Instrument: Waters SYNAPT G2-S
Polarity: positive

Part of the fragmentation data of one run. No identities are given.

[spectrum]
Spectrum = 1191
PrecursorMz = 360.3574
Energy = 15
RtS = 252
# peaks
58.0653;0.02
91.0525;0.09
92.0561;0.01
93.9045;0.01
123.0521;0.01
193.8998;0.01
268.2957;0.42
269.2977;0.08
270.3004;0.01
360.3573;1.00

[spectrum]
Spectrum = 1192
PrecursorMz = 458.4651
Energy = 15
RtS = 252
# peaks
91.0535;0.05
198.2204;0.04
212.2340;0.18
213.2388;0.04
284.1003;0.04
366.4043;0.40
367.4086;0.15
367.4176;0.03
430.4453;0.03
458.4650;1.00

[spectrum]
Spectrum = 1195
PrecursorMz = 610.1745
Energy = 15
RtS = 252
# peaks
221.0823;0.60
266.9955;0.70
267.9953;0.35
281.0500;0.91
283.0458;0.30
355.0624;1.00
355.0697;0.82
356.0632;0.64
400.9790;0.29
610.1817;0.31

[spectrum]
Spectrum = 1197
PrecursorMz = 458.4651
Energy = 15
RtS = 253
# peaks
199.2237;0.03
212.2343;0.13
213.2411;0.02
321.1482;0.02
329.0785;0.02
353.3444;0.03
366.4046;0.45
367.4055;0.15
400.8081;0.03
458.4642;1.00

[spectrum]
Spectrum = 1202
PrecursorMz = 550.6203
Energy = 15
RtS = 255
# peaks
55.0300;0.01
64.0009;0.01
109.1011;0.01
178.2052;0.01
226.9652;0.01
236.8118;0.01
298.3428;0.09
300.3546;0.01
531.0762;0.01
550.6195;1.00

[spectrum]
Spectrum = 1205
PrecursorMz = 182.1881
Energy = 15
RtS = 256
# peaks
54.9956;0.27
73.9534;0.33
93.0559;0.54
113.0033;0.28
125.0385;0.47
141.0670;0.26
145.0026;1.00
149.0265;0.57
170.0688;0.32
182.1862;0.90

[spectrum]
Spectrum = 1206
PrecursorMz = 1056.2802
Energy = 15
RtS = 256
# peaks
221.0809;0.52
223.0807;0.29
281.0477;0.84
282.0481;0.39
283.0443;0.33
341.0132;0.53
355.0646;0.84
356.0643;0.49
429.0816;0.34
1056.2712;1.00

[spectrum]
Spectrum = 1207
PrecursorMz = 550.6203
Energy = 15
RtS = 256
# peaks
275.0752;0.01
298.3405;0.06
299.3436;0.03
347.1948;0.01
399.0711;0.01
455.2575;0.01
550.6204;1.00

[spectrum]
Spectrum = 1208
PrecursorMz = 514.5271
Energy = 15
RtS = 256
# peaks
170.0779;0.01
226.2512;0.02
240.2655;0.18
241.2666;0.03
266.1469;0.02
388.6570;0.02
422.4648;0.33
423.4680;0.14
446.1486;0.01
514.5262;1.00

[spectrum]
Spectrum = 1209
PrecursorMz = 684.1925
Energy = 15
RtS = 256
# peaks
207.0291;0.27
221.0824;0.25
266.9962;0.28
281.0459;0.20
341.0131;1.00
342.0132;0.37
355.0668;0.32
429.0821;0.58
430.0842;0.28
684.1876;0.47

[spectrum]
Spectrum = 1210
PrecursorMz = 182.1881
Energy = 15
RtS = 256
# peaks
83.9372;0.24
84.0886;0.26
106.0631;0.42
109.0858;0.37
110.0603;0.33
129.0655;0.35
154.0854;0.54
155.1176;0.39
168.0434;0.58
182.1880;1.00

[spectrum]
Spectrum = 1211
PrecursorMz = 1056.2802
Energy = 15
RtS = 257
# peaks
221.0808;0.26
222.0832;0.23
281.0464;0.52
282.0506;0.20
341.0139;0.24
355.0656;0.74
356.0635;0.30
356.0709;0.33
357.0635;0.22
1056.2821;1.00

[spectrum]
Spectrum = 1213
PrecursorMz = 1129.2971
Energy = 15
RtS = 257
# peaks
207.0297;0.24
221.0820;0.49
281.0471;0.52
282.0475;0.21
341.0128;0.45
355.0638;1.00
356.0668;0.32
357.0637;0.23
429.0816;0.48
1129.3031;0.64

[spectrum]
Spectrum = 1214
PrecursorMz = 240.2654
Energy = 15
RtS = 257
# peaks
93.0686;0.18
134.0979;0.18
135.0766;0.27
140.9666;0.23
184.1160;0.21
196.0965;0.36
197.1055;0.18
222.0862;0.25
225.0344;0.19
240.2624;1.00

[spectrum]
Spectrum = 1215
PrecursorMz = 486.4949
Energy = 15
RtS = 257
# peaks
212.2346;0.06
213.2362;0.03
240.2651;0.30
261.1257;0.03
278.1746;0.03
394.4278;0.11
394.4362;0.39
395.4394;0.05
395.4454;0.03
486.4966;1.00

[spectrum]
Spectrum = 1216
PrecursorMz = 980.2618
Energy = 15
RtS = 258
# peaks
221.0794;0.42
281.0471;1.00
341.0135;0.82
355.0660;0.62
356.0645;0.32
357.0633;0.22
429.0825;0.59
430.0863;0.21
503.0992;0.33
980.2621;0.75

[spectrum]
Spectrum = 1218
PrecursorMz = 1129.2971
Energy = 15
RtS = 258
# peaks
207.0307;0.21
221.0812;0.48
281.0482;0.80
341.0121;0.29
355.0645;1.00
356.0648;0.32
357.0622;0.29
429.0840;0.88
430.0829;0.30
1129.3004;0.62

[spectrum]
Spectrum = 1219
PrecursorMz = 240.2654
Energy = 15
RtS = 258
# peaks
79.0534;0.13
123.0812;0.14
124.0750;0.14
161.0574;0.23
180.0445;0.14
181.1613;0.21
183.1150;0.11
216.8887;0.12
224.1095;0.12
240.2659;1.00

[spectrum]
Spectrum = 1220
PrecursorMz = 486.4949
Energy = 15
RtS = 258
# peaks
175.1119;0.03
182.9568;0.03
212.2339;0.05
226.2465;0.04
240.2641;0.10
394.4403;0.19
395.4370;0.13
400.9735;0.04
400.9805;0.03
486.4967;1.00

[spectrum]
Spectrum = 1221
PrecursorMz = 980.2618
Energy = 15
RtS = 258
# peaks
207.0297;0.30
221.0809;0.25
281.0487;1.00
282.0480;0.18
341.0110;0.31
342.0141;0.21
355.0656;0.65
429.0821;0.36
980.2575;0.50
980.2738;0.21

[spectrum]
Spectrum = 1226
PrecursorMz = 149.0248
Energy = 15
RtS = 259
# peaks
77.0369;0.66
77.0605;0.79
83.2762;1.00
93.0982;0.62
99.7721;0.68

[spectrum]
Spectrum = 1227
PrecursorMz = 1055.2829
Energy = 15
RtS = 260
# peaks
221.0806;0.39
281.0471;0.54
282.0457;0.22
341.0101;0.39
355.0648;1.00
356.0663;0.48
357.0616;0.32
429.0794;0.30
503.0957;0.24
1055.2749;0.62

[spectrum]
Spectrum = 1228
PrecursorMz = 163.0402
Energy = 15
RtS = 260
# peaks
82.0509;0.32
95.0486;0.56
113.0074;0.80
131.0158;0.83
132.9941;1.00
136.0449;0.31
138.0950;0.75
147.0065;0.20
147.0137;0.56
149.0245;0.31

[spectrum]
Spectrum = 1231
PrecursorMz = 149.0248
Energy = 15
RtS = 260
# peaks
52.3941;0.24
59.8557;0.32
78.9848;1.00
132.0684;0.36
134.0017;0.54

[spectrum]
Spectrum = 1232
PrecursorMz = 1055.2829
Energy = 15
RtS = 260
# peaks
207.0299;0.44
221.0830;0.83
281.0463;1.00
341.0116;0.49
355.0651;1.00
356.0666;0.67
357.0596;0.33
415.0293;0.30
429.0857;0.40
1055.2805;0.84

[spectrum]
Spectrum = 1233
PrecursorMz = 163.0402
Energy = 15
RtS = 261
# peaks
98.9617;0.44
111.0100;0.18
117.8615;0.66
132.9941;0.21
133.9988;0.35
135.0434;0.41
149.0232;1.00

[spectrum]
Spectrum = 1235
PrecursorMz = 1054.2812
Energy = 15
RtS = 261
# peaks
147.0641;0.20
221.0809;0.60
281.0479;0.99
341.0146;0.43
355.0645;1.00
356.0685;0.20
357.0648;0.24
429.0816;0.37
503.1035;0.26
1054.2841;0.51

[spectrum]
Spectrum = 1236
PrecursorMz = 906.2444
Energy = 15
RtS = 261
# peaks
207.0289;0.35
221.0816;0.46
266.9954;0.28
281.0488;0.71
341.0140;1.00
342.0143;0.33
355.0638;0.86
429.0832;0.86
430.0836;0.36
906.2439;0.67

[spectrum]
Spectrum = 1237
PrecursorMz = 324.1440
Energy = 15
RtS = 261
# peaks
115.0513;0.59
153.0697;0.58
162.1283;0.70
186.2190;0.68
187.0503;0.77
223.1389;0.58
267.0033;0.89
269.1798;0.60
283.0459;0.89
306.0598;1.00

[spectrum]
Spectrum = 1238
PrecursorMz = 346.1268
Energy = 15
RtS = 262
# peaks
105.0674;0.49
132.0087;0.45
151.0196;0.40
163.0180;0.39
181.0865;0.72
226.2146;1.00
227.2208;0.68
240.2627;0.64
300.0904;0.48
308.1462;0.65

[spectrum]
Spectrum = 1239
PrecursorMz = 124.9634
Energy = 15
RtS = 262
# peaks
58.6936;0.90
60.4268;1.00
92.3412;0.55

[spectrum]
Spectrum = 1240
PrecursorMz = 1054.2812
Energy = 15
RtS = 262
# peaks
147.0641;0.17
207.0302;0.28
221.0811;0.41
281.0476;0.86
282.0507;0.18
341.0115;0.41
355.0649;1.00
356.0650;0.32
429.0806;0.47
1054.2810;0.61

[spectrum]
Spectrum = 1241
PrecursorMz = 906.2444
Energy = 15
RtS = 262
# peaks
147.0647;0.25
221.0812;0.31
281.0478;0.41
341.0130;0.87
343.0103;0.17
355.0657;1.00
356.0660;0.24
429.0820;0.81
430.0831;0.34
906.2507;0.44

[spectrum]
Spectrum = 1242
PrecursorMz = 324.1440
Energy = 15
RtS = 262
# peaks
124.1090;0.66
129.0691;0.65
138.1266;0.58
147.0770;0.55
153.0680;0.90
158.1142;0.69
186.2145;1.00
186.2198;0.74
293.0952;0.53
324.1461;0.68

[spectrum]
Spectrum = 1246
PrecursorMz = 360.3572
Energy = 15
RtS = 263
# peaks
91.0536;0.09
92.0571;0.02
97.0867;0.01
128.9474;0.02
135.0794;0.01
236.1056;0.01
265.0376;0.01
268.2971;0.39
269.2990;0.09
360.3576;1.00

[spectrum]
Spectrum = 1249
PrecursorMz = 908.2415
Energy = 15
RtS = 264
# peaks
221.0831;0.52
266.9964;0.46
281.0468;0.53
355.0672;1.00
357.0614;0.32
429.0826;0.62
430.0834;0.36
431.0857;0.42
908.2332;0.36
908.2520;0.62

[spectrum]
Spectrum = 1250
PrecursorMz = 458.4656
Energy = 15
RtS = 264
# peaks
107.0849;0.02
212.2314;0.05
212.2373;0.05
213.2357;0.02
327.1123;0.03
351.9809;0.02
366.4030;0.41
367.3951;0.02
367.4055;0.11
458.4641;1.00

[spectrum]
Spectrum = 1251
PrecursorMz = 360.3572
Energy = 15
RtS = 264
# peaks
91.0536;0.13
92.0589;0.02
135.0774;0.02
163.0747;0.01
197.0650;0.01
268.2968;0.47
268.8026;0.01
269.2995;0.09
360.3571;1.00

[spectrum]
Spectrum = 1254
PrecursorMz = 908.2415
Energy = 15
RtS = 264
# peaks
281.0492;0.37
341.0072;0.34
342.0105;0.59
343.0089;0.41
355.0636;0.79
356.0646;0.67
429.0819;0.44
430.0849;0.29
431.0790;0.33
908.2417;1.00

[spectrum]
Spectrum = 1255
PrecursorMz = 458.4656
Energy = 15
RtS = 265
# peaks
58.0663;0.06
91.0525;0.03
135.0805;0.03
173.2053;0.03
212.2343;0.15
212.2433;0.02
213.2411;0.04
366.4040;0.40
367.4062;0.13
458.4655;1.00

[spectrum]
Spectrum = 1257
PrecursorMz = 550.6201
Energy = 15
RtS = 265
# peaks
89.0910;0.01
166.1648;0.01
183.8461;0.01
297.2818;0.01
298.3441;0.07
299.3455;0.01
509.3816;0.01
522.4908;0.01
545.0739;0.01
550.6200;1.00

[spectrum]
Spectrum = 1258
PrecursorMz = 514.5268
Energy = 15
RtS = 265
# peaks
193.0363;0.02
223.1425;0.02
240.2645;0.15
241.2662;0.02
370.2207;0.03
422.4666;0.31
423.4708;0.08
424.4710;0.03
496.1062;0.02
514.5270;1.00

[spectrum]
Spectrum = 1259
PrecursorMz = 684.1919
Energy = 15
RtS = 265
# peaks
207.0302;0.21
221.0827;0.56
266.9950;0.26
281.0478;0.24
341.0130;1.00
342.0152;0.31
355.0656;0.34
429.0826;0.44
430.0820;0.24
684.1934;0.42

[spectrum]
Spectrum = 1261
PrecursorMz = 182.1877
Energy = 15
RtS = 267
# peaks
84.0863;0.32
95.0989;0.61
98.9591;1.00
109.0744;0.42
114.0059;0.80
126.0508;0.41
126.9579;0.21
155.0834;0.82
164.0463;0.31
182.1884;0.41

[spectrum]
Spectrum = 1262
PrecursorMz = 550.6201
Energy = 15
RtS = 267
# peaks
135.1165;0.01
171.1165;0.01
298.3420;0.08
325.2046;0.01
498.7836;0.01
534.3300;0.01
550.6212;1.00

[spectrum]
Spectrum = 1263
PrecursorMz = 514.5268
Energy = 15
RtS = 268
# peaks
83.0833;0.03
212.2338;0.02
240.2649;0.19
280.1469;0.03
339.1031;0.02
347.1516;0.02
422.4670;0.37
423.2576;0.02
423.4713;0.09
514.5258;1.00

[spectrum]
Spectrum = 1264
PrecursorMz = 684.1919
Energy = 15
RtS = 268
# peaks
207.0289;0.20
221.0821;0.29
281.0461;0.25
341.0131;1.00
342.0125;0.24
355.0669;0.42
356.0661;0.17
429.0813;0.55
431.0814;0.21
684.1909;0.32

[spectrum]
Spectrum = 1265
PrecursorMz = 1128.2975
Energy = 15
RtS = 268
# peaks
221.0809;0.70
281.0467;0.85
282.0471;0.27
341.0124;0.76
355.0651;1.00
415.0322;0.25
429.0840;0.80
430.0816;0.32
1128.2810;0.27
1128.2998;0.84

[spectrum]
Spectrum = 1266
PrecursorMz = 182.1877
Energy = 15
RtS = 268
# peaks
97.0080;0.44
98.9619;0.69
106.0610;0.62
124.9637;0.49
137.0038;0.44
140.0164;0.83
154.0849;0.30
159.0920;0.26
163.0402;0.63
182.1880;1.00

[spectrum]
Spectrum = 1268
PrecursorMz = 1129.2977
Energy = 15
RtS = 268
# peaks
207.0290;0.62
221.0817;0.76
281.0476;0.81
341.0136;0.60
355.0653;0.96
356.0639;0.40
357.0637;0.32
429.0814;0.78
431.0789;0.32
1129.3009;1.00

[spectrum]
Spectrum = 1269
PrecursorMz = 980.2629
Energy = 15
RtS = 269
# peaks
221.0777;0.17
221.0828;0.25
281.0472;1.00
282.0490;0.31
341.0147;0.56
355.0655;0.64
415.0317;0.16
429.0823;0.61
503.0986;0.26
980.2614;0.64

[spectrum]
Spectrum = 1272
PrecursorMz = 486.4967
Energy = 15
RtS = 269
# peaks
188.1037;0.04
213.2372;0.03
215.1155;0.04
240.2635;0.19
380.4201;0.05
390.7283;0.08
392.9271;0.03
394.4348;0.47
395.4322;0.11
486.4938;1.00

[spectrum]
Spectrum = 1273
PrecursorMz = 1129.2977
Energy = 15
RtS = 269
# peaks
207.0297;0.23
221.0820;0.58
281.0463;0.85
341.0120;0.51
342.0136;0.26
355.0638;1.00
356.0647;0.34
429.0831;0.68
430.0820;0.34
1129.2980;0.67

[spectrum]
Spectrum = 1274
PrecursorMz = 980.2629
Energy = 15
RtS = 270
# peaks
207.0296;0.30
221.0810;0.52
281.0479;1.00
282.0479;0.22
341.0139;0.65
355.0659;0.71
429.0839;0.51
430.0807;0.22
503.1039;0.24
980.2622;0.63

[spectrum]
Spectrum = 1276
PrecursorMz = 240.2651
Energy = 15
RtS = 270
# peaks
81.0682;0.09
97.0630;0.06
149.0957;0.07
163.0763;0.11
180.1001;0.06
184.0325;0.06
184.1141;0.07
209.0872;0.08
223.0417;0.06
240.2659;1.00

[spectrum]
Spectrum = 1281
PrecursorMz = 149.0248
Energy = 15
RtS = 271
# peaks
78.9835;0.47
80.9804;0.42
94.0636;0.73
107.0153;0.27
119.1206;0.38
130.1537;0.42
132.9962;0.27
149.0219;1.00

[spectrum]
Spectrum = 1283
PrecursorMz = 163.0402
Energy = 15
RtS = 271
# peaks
78.9800;0.61
81.0812;0.45
89.0271;0.48
147.0500;0.82
149.0241;1.00

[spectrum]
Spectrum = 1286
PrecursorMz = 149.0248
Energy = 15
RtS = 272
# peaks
77.0031;0.37
89.0045;0.47
110.0327;0.47
124.0750;1.00
134.0018;0.41

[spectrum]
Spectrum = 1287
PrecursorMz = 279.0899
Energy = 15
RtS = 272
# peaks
128.0602;0.09
129.0686;0.05
173.0500;0.13
179.0823;0.05
183.0343;0.06
198.0734;0.07
201.0445;1.00
202.0483;0.16
208.0989;0.05
279.0911;0.79

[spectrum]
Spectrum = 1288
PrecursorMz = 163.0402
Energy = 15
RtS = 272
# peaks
108.8832;0.32
108.9905;0.59
113.0056;0.65
147.0672;0.32
148.0176;0.47
149.0259;1.00
151.0575;0.62

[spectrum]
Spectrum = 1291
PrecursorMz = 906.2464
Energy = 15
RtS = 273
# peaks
207.0294;0.35
221.0824;0.63
281.0462;0.62
341.0134;0.68
342.0138;0.25
355.0645;1.00
356.0647;0.22
429.0826;0.83
430.0837;0.29
906.2482;0.53

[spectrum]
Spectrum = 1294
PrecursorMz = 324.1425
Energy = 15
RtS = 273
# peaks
94.0623;1.00
112.0809;0.64
125.0562;0.64
150.1258;0.60
172.0028;0.57
263.1247;0.65
263.1779;0.74
268.0007;0.72
284.2933;0.78
324.1423;0.74

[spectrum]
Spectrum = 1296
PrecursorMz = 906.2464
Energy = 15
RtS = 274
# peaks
73.0466;0.20
207.0302;0.23
221.0806;0.50
281.0467;0.75
341.0139;0.60
342.0153;0.21
355.0654;1.00
429.0848;0.94
430.0829;0.38
906.2427;0.53

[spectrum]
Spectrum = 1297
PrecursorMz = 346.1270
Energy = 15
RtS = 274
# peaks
91.0540;1.00
134.0975;0.70
135.0792;0.48
164.0818;0.81
180.1002;0.61
224.1062;0.58
226.2118;0.85
243.2090;0.55
286.0700;0.76
290.0959;0.69

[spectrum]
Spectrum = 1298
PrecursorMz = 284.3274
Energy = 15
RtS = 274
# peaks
79.0535;0.17
109.0730;0.14
145.1018;0.14
156.0775;0.16
161.0259;0.24
166.0841;0.79
193.1691;0.18
211.1189;0.17
213.0337;0.29
284.3292;1.00

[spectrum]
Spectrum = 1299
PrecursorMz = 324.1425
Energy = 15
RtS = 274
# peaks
69.0695;0.61
105.0690;0.91
121.1011;0.47
124.0775;0.58
134.9934;0.50
152.0578;0.46
191.0966;0.47
215.0214;0.60
239.0852;0.68
275.1572;1.00

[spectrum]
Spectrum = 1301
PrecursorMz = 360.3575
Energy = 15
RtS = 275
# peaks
91.0535;0.12
92.0558;0.02
100.9338;0.02
119.0829;0.01
259.0595;0.02
261.9648;0.01
268.2950;0.38
269.2945;0.03
269.3006;0.06
360.3573;1.00

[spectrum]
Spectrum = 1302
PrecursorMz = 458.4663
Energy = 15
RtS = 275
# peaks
91.0530;0.04
91.1034;0.04
165.0697;0.03
212.2308;0.04
212.2373;0.11
213.2424;0.04
366.4035;0.49
367.4066;0.13
401.4492;0.05
458.4648;1.00

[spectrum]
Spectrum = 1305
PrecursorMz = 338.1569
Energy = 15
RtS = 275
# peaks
81.0690;0.25
98.0917;0.34
154.0837;1.00
155.0848;0.25
156.0939;0.21
176.1419;0.26
247.0779;0.27
279.1309;0.26
283.0991;0.27
338.1544;0.77

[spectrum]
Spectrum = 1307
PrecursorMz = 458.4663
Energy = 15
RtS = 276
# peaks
82.0640;0.03
91.0530;0.04
212.2326;0.13
213.2391;0.04
235.1051;0.04
366.4032;0.38
367.4059;0.07
367.4144;0.05
409.3224;0.03
458.4652;1.00

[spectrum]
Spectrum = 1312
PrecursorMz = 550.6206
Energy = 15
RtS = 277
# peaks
142.0690;0.02
291.1253;0.01
298.3399;0.07
298.3461;0.06
299.3463;0.03
334.3768;0.02
404.7170;0.01
410.2358;0.01
529.2321;0.01
550.6202;1.00

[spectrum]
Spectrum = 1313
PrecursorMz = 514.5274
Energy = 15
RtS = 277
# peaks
226.2495;0.02
240.2660;0.09
241.2676;0.01
411.1741;0.02
421.0482;0.01
422.4649;0.30
423.4692;0.08
446.5229;0.01
450.1899;0.02
514.5271;1.00

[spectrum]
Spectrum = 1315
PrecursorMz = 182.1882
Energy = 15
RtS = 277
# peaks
80.0476;0.14
83.0853;0.31
92.9989;0.23
100.9655;0.19
106.0623;0.28
116.9747;0.21
166.1029;0.23
167.0722;0.19
168.0426;0.16
182.1902;1.00

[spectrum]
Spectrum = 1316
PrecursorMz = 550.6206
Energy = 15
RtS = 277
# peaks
241.1207;0.01
242.1279;0.01
256.1157;0.01
297.3339;0.01
298.3419;0.05
299.3477;0.03
443.7152;0.01
528.5996;0.01
542.9861;0.02
550.6199;1.00

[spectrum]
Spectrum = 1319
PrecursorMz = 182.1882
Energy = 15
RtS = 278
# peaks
92.9990;0.32
100.1076;0.49
100.1129;0.29
106.0651;0.75
107.0477;0.27
132.9940;0.26
147.0067;0.40
149.0256;0.42
150.0352;0.31
182.1868;1.00

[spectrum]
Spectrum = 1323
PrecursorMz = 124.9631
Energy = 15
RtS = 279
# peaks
74.2699;1.00
83.0033;0.57
107.4858;0.47

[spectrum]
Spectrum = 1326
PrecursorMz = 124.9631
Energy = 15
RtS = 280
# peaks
110.0626;1.00

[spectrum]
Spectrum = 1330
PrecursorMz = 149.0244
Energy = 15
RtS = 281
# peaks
78.0418;1.00
86.9886;0.69
124.1078;0.43
132.0807;0.43
132.9935;0.64
149.0217;0.86

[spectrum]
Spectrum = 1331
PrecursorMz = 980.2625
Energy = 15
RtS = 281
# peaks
207.0299;0.23
221.0809;0.53
281.0474;1.00
341.0130;0.40
355.0647;0.60
429.0812;0.52
430.0802;0.25
503.1045;0.23
980.2514;0.29
980.2678;0.30

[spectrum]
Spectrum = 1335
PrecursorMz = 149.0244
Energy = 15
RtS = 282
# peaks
77.0376;0.35
78.9854;0.29
79.0553;1.00
124.0774;0.28
132.9952;0.45

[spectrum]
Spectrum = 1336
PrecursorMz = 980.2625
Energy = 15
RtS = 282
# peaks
221.0821;0.68
266.9963;0.21
281.0468;1.00
341.0135;0.56
355.0658;0.58
415.0302;0.22
429.0832;0.51
430.0837;0.23
503.0986;0.27
980.2613;0.58

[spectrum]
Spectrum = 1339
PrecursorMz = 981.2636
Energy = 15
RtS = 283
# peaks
147.0645;0.28
207.0289;0.32
221.0820;0.57
281.0463;0.76
341.0117;0.60
355.0662;0.38
429.0763;0.34
429.0882;0.29
430.0849;0.37
981.2612;1.00

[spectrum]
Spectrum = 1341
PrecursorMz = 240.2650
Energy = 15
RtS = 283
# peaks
77.0913;0.09
91.0523;0.06
168.0808;0.06
182.0570;0.13
182.1550;0.09
184.0994;0.06
197.1041;0.07
198.8985;0.14
208.0705;0.08
240.2660;1.00

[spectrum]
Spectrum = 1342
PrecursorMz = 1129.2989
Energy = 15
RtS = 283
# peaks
207.0294;0.41
221.0809;0.80
281.0492;0.62
341.0150;0.54
355.0657;0.98
356.0638;0.41
429.0798;0.77
429.0874;0.32
430.0836;0.35
1129.2954;1.00

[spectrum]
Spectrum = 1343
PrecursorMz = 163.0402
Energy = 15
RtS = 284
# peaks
120.9942;0.22
121.0745;0.50
149.0238;1.00
152.8397;0.65

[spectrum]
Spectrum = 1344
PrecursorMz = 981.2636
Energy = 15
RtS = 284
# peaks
221.0813;0.88
266.9946;0.27
281.0467;0.97
341.0130;0.82
355.0629;0.76
356.0650;0.37
415.0331;0.29
429.0814;0.56
430.0812;0.44
981.2593;1.00

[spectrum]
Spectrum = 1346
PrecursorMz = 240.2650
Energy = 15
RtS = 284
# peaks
145.0860;0.76
160.0758;0.19
178.0772;0.19
180.1029;0.27
183.1871;0.30
184.2082;0.48
213.1118;0.25
223.2119;0.38
227.1538;0.24
240.2653;1.00

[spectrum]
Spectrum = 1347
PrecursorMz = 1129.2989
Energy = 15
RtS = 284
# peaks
207.0297;0.31
221.0805;0.61
281.0480;0.71
282.0467;0.32
341.0122;0.66
355.0652;1.00
356.0637;0.50
429.0836;0.67
1129.2874;0.52
1129.3059;0.41

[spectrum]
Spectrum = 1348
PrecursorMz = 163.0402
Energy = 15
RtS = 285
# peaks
75.0233;1.00
84.0764;0.55
98.9595;0.49
124.9628;0.68
145.0701;0.53
148.0069;0.98
148.0189;0.30
149.0225;0.60

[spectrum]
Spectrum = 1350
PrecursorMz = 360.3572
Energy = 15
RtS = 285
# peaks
58.0650;0.01
88.9288;0.01
91.0533;0.12
163.0764;0.01
181.0852;0.01
241.0527;0.01
268.2968;0.38
269.3011;0.08
317.7399;0.01
360.3573;1.00

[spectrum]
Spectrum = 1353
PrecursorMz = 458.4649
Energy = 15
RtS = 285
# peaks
91.0533;0.02
212.2343;0.20
212.2390;0.11
235.1794;0.03
265.0781;0.02
353.6759;0.05
366.4038;0.51
367.3911;0.02
367.4072;0.11
458.4650;1.00

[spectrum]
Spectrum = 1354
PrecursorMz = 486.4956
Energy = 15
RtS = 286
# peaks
212.2332;0.10
226.2504;0.10
227.1166;0.03
240.2629;0.03
240.2700;0.07
254.2838;0.03
394.4350;0.47
395.4359;0.11
395.4480;0.03
486.4968;1.00

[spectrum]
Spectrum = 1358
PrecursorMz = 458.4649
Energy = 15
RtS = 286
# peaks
97.0986;0.05
198.2193;0.05
212.2349;0.26
213.2403;0.05
278.0578;0.05
283.2032;0.03
366.4038;0.57
367.4106;0.21
440.1404;0.04
458.4650;1.00

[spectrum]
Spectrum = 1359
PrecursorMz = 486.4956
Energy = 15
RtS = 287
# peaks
58.0639;0.04
91.0521;0.04
212.2328;0.09
240.2630;0.13
361.1932;0.04
394.4333;0.46
395.4361;0.22
396.4390;0.04
398.4775;0.03
486.4948;1.00

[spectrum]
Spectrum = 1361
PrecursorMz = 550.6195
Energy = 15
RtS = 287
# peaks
81.0691;0.01
128.0704;0.01
280.8975;0.01
298.3427;0.09
299.3495;0.01
333.7558;0.01
386.0403;0.01
434.0537;0.01
474.5754;0.01
550.6198;1.00

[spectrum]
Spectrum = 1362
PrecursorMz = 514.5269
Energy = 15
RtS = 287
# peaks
150.0695;0.03
240.2645;0.14
241.2682;0.02
268.2926;0.02
422.4655;0.36
423.4708;0.12
424.4769;0.03
436.5363;0.03
501.4976;0.03
514.5276;1.00

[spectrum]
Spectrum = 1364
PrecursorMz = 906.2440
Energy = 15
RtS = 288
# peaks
207.0301;0.25
221.0809;0.40
281.0463;0.38
341.0135;0.93
355.0658;1.00
356.0679;0.20
400.9778;0.16
429.0829;0.64
430.0823;0.50
906.2464;0.78

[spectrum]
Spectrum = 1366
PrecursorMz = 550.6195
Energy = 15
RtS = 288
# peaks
93.0692;0.01
110.1044;0.01
282.2791;0.01
296.3312;0.01
298.3422;0.06
299.3448;0.01
323.0845;0.01
325.2077;0.01
542.5482;0.01
550.6208;1.00

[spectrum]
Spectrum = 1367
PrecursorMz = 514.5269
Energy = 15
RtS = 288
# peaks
150.0272;0.01
181.0987;0.02
212.2357;0.03
240.2644;0.20
241.2680;0.04
251.2510;0.01
347.1497;0.02
422.4649;0.29
423.4672;0.09
514.5269;1.00

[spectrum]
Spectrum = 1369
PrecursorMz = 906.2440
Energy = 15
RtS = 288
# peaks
147.0629;0.24
207.0307;0.31
221.0823;0.59
266.9952;0.30
281.0472;0.54
341.0131;1.00
355.0637;0.80
356.0674;0.31
429.0820;0.93
906.2413;0.65

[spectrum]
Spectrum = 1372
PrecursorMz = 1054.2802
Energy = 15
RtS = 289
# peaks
207.0318;0.25
221.0797;0.44
281.0479;1.00
341.0130;0.45
355.0643;0.93
356.0613;0.18
357.0631;0.27
400.9747;0.18
429.0837;0.28
1054.2822;0.55

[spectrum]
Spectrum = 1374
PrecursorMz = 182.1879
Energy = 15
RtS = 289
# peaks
55.0523;0.52
83.0843;0.77
92.9989;0.32
106.0635;0.41
151.9953;0.55
154.0833;0.79
165.0992;0.86
166.0285;0.42
168.0462;1.00
170.0944;0.44

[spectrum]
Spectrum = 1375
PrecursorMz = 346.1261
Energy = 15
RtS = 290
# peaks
93.0704;0.33
95.0717;0.28
107.0483;0.32
107.0839;0.61
120.0886;0.26
135.0775;1.00
163.1241;0.22
245.0615;0.25
284.1075;0.27
331.1078;0.26

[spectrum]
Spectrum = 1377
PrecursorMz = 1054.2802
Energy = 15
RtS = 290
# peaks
207.0304;0.17
221.0821;0.35
281.0470;0.83
282.0479;0.19
341.0118;0.29
355.0650;1.00
356.0651;0.25
429.0828;0.43
430.0829;0.14
1054.2717;0.44

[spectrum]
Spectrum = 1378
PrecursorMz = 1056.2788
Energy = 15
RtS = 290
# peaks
147.0636;0.20
221.0811;0.61
281.0475;0.45
282.0486;0.35
283.0499;0.19
341.0163;0.37
355.0643;0.63
356.0648;0.59
357.0653;0.36
1056.2776;1.00

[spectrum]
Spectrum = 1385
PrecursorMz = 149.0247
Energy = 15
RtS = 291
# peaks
77.0038;1.00
78.9860;1.00
81.4518;0.34

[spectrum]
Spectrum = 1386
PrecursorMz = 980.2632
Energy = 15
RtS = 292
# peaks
147.0644;0.28
221.0819;0.77
281.0470;0.89
282.0521;0.20
341.0142;0.62
355.0654;1.00
356.0662;0.19
429.0817;0.70
503.0944;0.17
980.2608;0.82

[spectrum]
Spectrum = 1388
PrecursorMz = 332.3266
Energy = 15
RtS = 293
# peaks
91.0534;0.14
92.0572;0.01
240.2655;0.38
241.2691;0.06
332.3271;1.00

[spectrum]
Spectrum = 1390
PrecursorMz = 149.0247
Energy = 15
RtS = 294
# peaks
55.8682;0.70
83.0363;0.45
102.0468;1.00
133.0884;0.52

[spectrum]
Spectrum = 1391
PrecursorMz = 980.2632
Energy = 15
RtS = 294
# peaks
207.0292;0.21
221.0823;0.65
281.0468;1.00
282.0484;0.22
341.0125;0.68
355.0656;0.75
429.0847;0.58
430.0847;0.21
504.1003;0.23
980.2624;0.51

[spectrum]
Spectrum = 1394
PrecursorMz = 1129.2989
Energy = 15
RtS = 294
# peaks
207.0303;0.21
221.0811;0.52
281.0473;0.56
341.0112;0.43
355.0664;1.00
356.0659;0.38
357.0628;0.26
429.0832;0.58
430.0846;0.29
1129.2948;0.62

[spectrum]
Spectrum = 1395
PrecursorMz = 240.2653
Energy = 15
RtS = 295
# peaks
91.0531;0.37
117.0703;0.25
135.0795;0.24
142.1030;0.38
148.1084;0.22
180.0993;0.20
187.9271;0.17
201.0538;0.23
226.1264;0.19
240.2655;1.00

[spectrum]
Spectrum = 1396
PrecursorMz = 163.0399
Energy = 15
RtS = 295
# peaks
62.9888;0.39
78.9854;0.26
119.0143;0.72
122.0396;0.31
131.1756;0.17
147.0116;0.77
149.0218;0.22
149.0267;1.00
149.1237;0.15
150.0897;0.30

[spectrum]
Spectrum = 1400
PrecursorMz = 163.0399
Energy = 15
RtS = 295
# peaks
68.0227;0.64
78.9855;0.38
79.0520;1.00
79.9850;0.43
131.0163;0.24
147.0083;0.53
148.0176;0.63
149.0215;0.64
149.0270;0.22

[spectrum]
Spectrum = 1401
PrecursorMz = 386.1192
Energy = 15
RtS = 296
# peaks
50.9667;0.20
233.1125;0.15
238.1096;0.13
250.1065;0.21
296.3276;0.23
355.0674;0.14
356.0610;0.30
368.3780;0.16
369.1018;0.13
386.1199;1.00

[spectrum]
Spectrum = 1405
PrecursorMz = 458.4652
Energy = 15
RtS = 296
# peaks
91.0530;0.04
198.2150;0.03
212.2338;0.14
323.2186;0.03
330.1222;0.03
341.0132;0.03
366.4045;0.35
367.4054;0.18
368.4127;0.05
458.4674;1.00

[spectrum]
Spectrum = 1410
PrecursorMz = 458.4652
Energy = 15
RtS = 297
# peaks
91.0555;0.05
212.2348;0.26
213.2410;0.03
366.4039;0.55
367.4063;0.25
394.2749;0.03
423.1366;0.04
441.3198;0.03
444.1853;0.03
458.4663;1.00

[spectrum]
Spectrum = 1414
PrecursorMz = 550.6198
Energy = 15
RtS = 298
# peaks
77.9304;0.01
86.9651;0.01
292.1810;0.01
292.2987;0.01
298.3391;0.03
298.3474;0.02
299.3469;0.01
540.6202;0.02
544.9540;0.01
550.6211;1.00
